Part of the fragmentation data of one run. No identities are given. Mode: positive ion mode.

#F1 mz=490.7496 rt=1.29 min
84.080|4%;110.071|10%;116.070|11%;120.080|6%;129.103|6%;
217.134|5%;244.131|9%;245.132|8%;261.126|7%;341.185|7%;
360.690|100%;361.192|38%;361.693|9%;488.254|7%

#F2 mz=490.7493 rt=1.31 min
110.071|11%;116.070|14%;120.081|8%;129.102|11%;217.134|5%;
244.131|9%;245.130|8%;261.125|6%;341.184|7%;360.690|100%;
361.192|43%;361.695|9%;488.255|8%

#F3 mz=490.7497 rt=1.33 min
110.071|9%;116.071|10%;120.081|7%;129.102|7%;217.135|4%;
244.130|9%;245.129|7%;261.128|4%;341.186|5%;360.690|100%;
361.192|39%;361.692|8%;488.255|7%

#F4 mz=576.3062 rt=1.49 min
110.071|32%;155.093|22%;166.061|6%;207.125|7%;217.120|37%;
235.120|20%;245.131|6%;249.100|9%;259.137|6%;266.127|31%;
314.173|100%;315.175|20%;331.162|6%;363.181|15%;405.726|5%;
419.722|29%;420.224|14%;428.216|6%;468.250|13%;468.750|10%;
573.317|7%;576.304|58%

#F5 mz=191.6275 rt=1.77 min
81.041|6%;83.059|7%;84.065|5%;86.095|98%;87.099|6%;
93.042|4%;94.048|6%;109.027|7%;110.048|8%;110.071|100%;
111.074|8%;118.065|5%;135.042|7%;146.068|8%;156.078|5%;
162.051|4%;165.045|5%;166.068|17%;175.120|5%;178.128|8%;
189.108|4%;190.108|5%

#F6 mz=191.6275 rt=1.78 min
86.095|61%;87.101|7%;93.046|5%;95.060|8%;110.071|100%;
126.046|4%;126.075|5%;137.068|4%;138.068|6%;178.118|5%;
179.096|4%

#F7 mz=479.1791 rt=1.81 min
173.093|5%;181.098|5%;251.085|100%;252.086|12%;253.083|5%;
270.146|13%

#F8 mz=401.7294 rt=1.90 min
84.080|40%;110.072|12%;120.081|8%;129.103|15%;130.049|15%;
136.076|24%;147.077|26%;181.136|11%;183.149|6%;227.107|9%;
233.133|6%;244.131|100%;244.165|12%;245.133|9%;261.125|11%;
282.184|7%;299.210|25%;338.852|39%;339.182|17%;371.692|8%;
396.265|10%;399.274|8%

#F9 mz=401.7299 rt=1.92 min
84.044|4%;84.080|33%;112.086|5%;129.102|11%;130.050|7%;
136.076|17%;147.077|22%;181.135|6%;183.151|6%;227.104|13%;
233.130|5%;244.131|100%;245.133|13%;261.125|7%;266.169|5%;
281.201|6%;282.185|4%;299.211|23%;338.849|21%;339.184|10%;
396.263|11%;399.276|7%

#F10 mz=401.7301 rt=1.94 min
84.043|4%;84.080|39%;101.108|5%;129.102|17%;130.050|14%;
136.075|21%;147.077|30%;181.134|8%;182.131|4%;183.148|5%;
227.103|18%;233.131|7%;244.131|100%;245.133|9%;261.124|9%;
281.198|7%;282.181|5%;299.209|22%;338.849|10%;339.186|4%;
396.263|11%;399.273|5%

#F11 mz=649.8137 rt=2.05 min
110.069|9%;181.094|6%;193.108|9%;207.122|7%;217.116|38%;
221.101|20%;235.118|13%;266.123|8%;278.140|6%;285.099|14%;
310.139|6%;314.168|100%;315.172|15%;349.160|9%;363.176|10%;
391.170|6%;413.157|14%;493.232|18%;493.736|11%;541.760|16%;
542.262|7%;649.814|86%

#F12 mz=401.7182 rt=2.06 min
84.078|25%;129.099|11%;130.046|8%;136.072|15%;147.073|25%;
181.130|6%;183.145|5%;227.098|14%;233.124|6%;244.124|100%;
245.127|11%;261.118|9%;281.191|6%;299.202|23%;396.252|10%

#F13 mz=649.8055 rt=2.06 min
101.067|6%;110.068|8%;155.089|6%;166.056|6%;193.103|7%;
217.113|37%;221.097|17%;235.114|15%;266.119|8%;285.095|18%;
310.134|7%;314.165|100%;315.167|18%;349.155|10%;363.170|9%;
413.152|12%;493.226|22%;493.727|11%;541.752|14%;542.253|6%;
647.256|6%;649.805|85%

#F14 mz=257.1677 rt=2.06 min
84.077|100%;85.081|10%;86.093|34%;91.051|7%;101.103|20%;
110.066|17%;114.088|9%;118.085|24%;120.077|42%;127.084|8%;
129.098|31%;130.102|9%;141.098|13%;155.077|16%;158.124|13%;
176.119|13%;186.085|20%;197.157|13%;220.135|9%;224.175|11%;
230.124|20%;242.183|11%

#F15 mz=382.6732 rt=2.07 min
84.040|21%;84.077|13%;102.051|19%;110.066|22%;129.097|10%;
147.107|15%;167.075|41%;178.043|10%;185.085|14%;195.069|29%;
196.053|33%;213.078|10%;217.125|22%;244.157|100%;245.122|10%;
245.159|10%;259.065|29%;266.116|10%;341.671|32%;342.170|11%;
350.675|11%;363.165|13%

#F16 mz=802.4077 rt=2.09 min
84.075|6%;129.095|6%;130.043|4%;136.068|3%;147.068|10%;
155.109|2%;181.124|4%;182.121|2%;183.139|2%;200.130|2%;
227.091|3%;233.117|7%;244.117|50%;245.121|6%;261.111|5%;
281.184|5%;299.193|6%;407.173|4%;417.231|2%;504.222|5%;
559.297|2%;802.408|100%

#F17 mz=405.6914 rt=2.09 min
84.039|5%;84.076|9%;86.091|7%;91.049|13%;110.066|5%;
119.043|11%;120.073|12%;129.095|19%;130.042|7%;136.068|100%;
137.072|10%;147.036|10%;147.069|15%;181.089|14%;227.093|5%;
244.118|34%;245.121|10%;292.118|7%;388.667|5%;391.180|6%;
397.177|4%;405.694|6%

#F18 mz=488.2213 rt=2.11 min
86.089|13%;110.063|11%;116.064|14%;120.073|71%;129.093|9%;
147.067|22%;181.087|10%;216.108|12%;217.120|59%;244.114|87%;
245.114|89%;246.117|14%;258.108|11%;263.092|18%;263.123|23%;
341.160|76%;342.164|14%;387.199|11%;406.210|12%;444.690|16%;
486.263|32%;488.220|100%

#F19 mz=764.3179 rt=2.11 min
129.093|2%;147.104|6%;167.072|6%;178.036|3%;185.081|7%;
195.063|3%;196.049|14%;197.050|3%;213.073|4%;217.119|13%;
226.140|4%;244.150|25%;245.113|3%;245.152|4%;259.059|8%;
277.068|12%;310.123|2%;391.211|3%;488.258|5%;700.323|5%;
701.320|3%;764.317|100%

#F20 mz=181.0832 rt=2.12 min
84.035|1%;125.060|16%;126.064|1%;153.089|2%;181.083|100%

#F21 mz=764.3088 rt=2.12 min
120.069|3%;129.093|4%;147.098|4%;167.069|4%;178.038|5%;
185.079|5%;195.060|4%;196.046|10%;213.070|5%;217.117|12%;
244.147|18%;259.055|3%;277.064|9%;488.256|4%;521.169|3%;
576.253|3%;649.773|3%;650.265|4%;700.312|4%;761.312|4%;
761.356|3%;764.308|100%

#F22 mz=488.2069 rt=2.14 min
86.087|22%;110.060|12%;116.059|22%;120.069|78%;130.037|14%;
147.063|29%;169.118|13%;183.134|25%;197.110|19%;216.104|12%;
217.114|54%;244.107|96%;245.106|85%;263.084|26%;263.115|36%;
310.186|19%;341.152|83%;342.152|14%;387.189|38%;406.197|13%;
486.250|100%;488.207|94%

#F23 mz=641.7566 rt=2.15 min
110.059|15%;155.076|9%;166.043|12%;207.103|7%;217.095|40%;
235.095|18%;241.088|9%;252.055|8%;266.099|10%;269.079|45%;
270.083|6%;294.091|5%;314.139|100%;315.140|16%;363.141|11%;
380.133|6%;397.124|17%;485.190|21%;485.692|12%;533.711|18%;
534.212|8%;641.756|80%

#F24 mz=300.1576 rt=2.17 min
84.070|17%;86.085|100%;87.089|7%;98.082|6%;102.042|5%;
110.058|10%;116.055|8%;120.067|10%;127.108|15%;129.085|6%;
130.071|10%;136.059|10%;141.085|17%;155.096|5%;156.058|6%;
156.120|7%;183.091|28%;187.086|23%;227.078|4%;244.101|8%;
244.142|4%;300.159|8%

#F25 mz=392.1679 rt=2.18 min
84.069|31%;86.084|65%;110.055|54%;116.055|66%;119.032|10%;
120.063|15%;129.084|20%;130.069|9%;136.058|100%;147.093|10%;
156.056|11%;164.049|10%;183.125|93%;184.129|11%;211.117|51%;
244.135|30%;249.127|84%;250.130|11%;277.121|27%;279.108|19%;
295.128|14%;392.167|31%

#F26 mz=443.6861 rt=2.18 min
84.068|9%;86.084|23%;110.056|20%;129.084|12%;136.058|21%;
155.070|9%;166.039|16%;181.073|9%;207.098|13%;217.090|79%;
235.089|82%;236.092|14%;273.129|23%;287.125|22%;296.122|13%;
314.131|100%;315.133|17%;336.146|12%;339.158|12%;363.131|40%;
364.137|8%;391.121|12%

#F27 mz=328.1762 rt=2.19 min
86.083|9%;104.037|5%;169.109|9%;175.064|4%;197.100|14%;
229.122|100%;230.125|12%;244.131|4%;328.176|25%

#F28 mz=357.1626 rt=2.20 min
84.031|56%;84.068|44%;86.083|100%;101.056|9%;102.039|25%;
115.069|26%;129.083|92%;130.030|27%;148.039|81%;183.124|11%;
198.095|16%;210.131|10%;213.117|21%;226.087|77%;227.090|9%;
227.112|13%;228.137|14%;261.107|20%;322.133|9%;325.176|9%;
339.155|31%;342.202|16%

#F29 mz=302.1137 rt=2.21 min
84.030|77%;84.066|18%;86.082|19%;98.044|15%;101.054|14%;
102.037|9%;115.069|10%;116.051|23%;129.081|19%;130.029|71%;
136.054|91%;137.050|13%;147.053|31%;169.107|49%;197.098|100%;
198.101|9%;215.094|24%;227.068|39%;233.093|33%;244.092|87%;
245.096|13%;261.083|36%

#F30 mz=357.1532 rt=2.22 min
84.029|60%;84.065|45%;86.081|100%;102.037|28%;110.053|16%;
115.066|22%;129.080|84%;130.027|32%;148.035|81%;156.052|8%;
183.117|15%;197.093|9%;198.090|15%;213.111|17%;226.080|64%;
227.105|13%;228.131|15%;244.123|10%;261.100|13%;263.061|11%;
339.146|30%;342.192|13%

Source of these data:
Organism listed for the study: Escherichia coli
MS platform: maXis 4G
Sample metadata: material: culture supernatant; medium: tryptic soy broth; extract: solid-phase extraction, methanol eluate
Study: AMG Bloom Attack
Tags: bacteria, cultures, bloom
Repository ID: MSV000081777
